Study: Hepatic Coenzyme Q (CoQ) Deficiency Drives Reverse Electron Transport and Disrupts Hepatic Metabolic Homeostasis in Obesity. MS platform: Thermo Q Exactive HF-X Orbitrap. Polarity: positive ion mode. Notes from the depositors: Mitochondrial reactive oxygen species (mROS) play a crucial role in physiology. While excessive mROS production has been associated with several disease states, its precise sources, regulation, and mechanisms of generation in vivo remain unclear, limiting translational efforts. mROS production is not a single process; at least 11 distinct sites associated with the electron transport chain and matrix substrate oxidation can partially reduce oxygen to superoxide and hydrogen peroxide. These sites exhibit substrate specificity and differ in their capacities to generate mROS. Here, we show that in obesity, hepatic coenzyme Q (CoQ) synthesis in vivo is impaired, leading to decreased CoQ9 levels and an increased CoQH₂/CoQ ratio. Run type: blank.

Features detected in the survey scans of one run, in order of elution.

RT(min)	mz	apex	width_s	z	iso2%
0.72	106.958	1.1e4	11	-	-
0.72	130.087	9.6e3	11	-	-
0.74	379.995	1.8e4	33	-	-
0.74	322.898	1.5e4	50	-	-
0.74	322.990	1.2e4	11	-	-
0.74	258.180	1.1e4	27	-	-
0.74	288.922	1.1e4	23	-	-
0.74	338.863	1.0e4	11	-	-
0.76	379.847	1.3e4	11	-	-
0.76	236.945	1.2e4	47	-	-
0.76	161.968	1.1e4	12	-	-
0.76	239.978	8.9e3	24	-	-
0.79	183.062	1.4e4	49	-	-
0.79	212.212	1.2e4	13	-	-
0.79	323.129	1.1e4	13	-	-
0.79	238.937	8.4e3	13	-	-
0.81	160.017	1.2e4	16	-	-
0.83	101.108	1.1e4	8	-	-
0.85	217.047	1.6e4	54	-	-
0.85	207.150	1.6e4	11	-	-
0.85	219.037	1.4e4	57	-	-
0.85	195.073	1.2e4	47	-	-
0.85	166.087	1.1e4	12	-	-
0.88	229.034	1.7e4	49	-	-
0.88	249.065	1.6e4	13	-	-
0.88	106.087	1.5e4	53	-	-
0.88	172.989	1.4e4	22	-	-
0.88	182.983	1.3e4	35	-	-
0.88	274.910	1.2e4	16	-	-
0.88	202.000	1.2e4	15	-	-
0.88	140.986	1.2e4	13	-	-
0.88	139.963	1.2e4	12	-	-
0.88	231.084	1.1e4	13	-	-
0.88	265.116	9.0e3	13	-	-
0.88	94.066	8.7e3	13	-	-
0.90	334.865	1.4e4	56	-	-
0.90	183.035	1.2e4	7	-	-
0.90	149.014	1.2e4	11	-	-
0.90	262.192	1.2e4	23	-	-
0.90	182.165	9.8e3	15	-	-
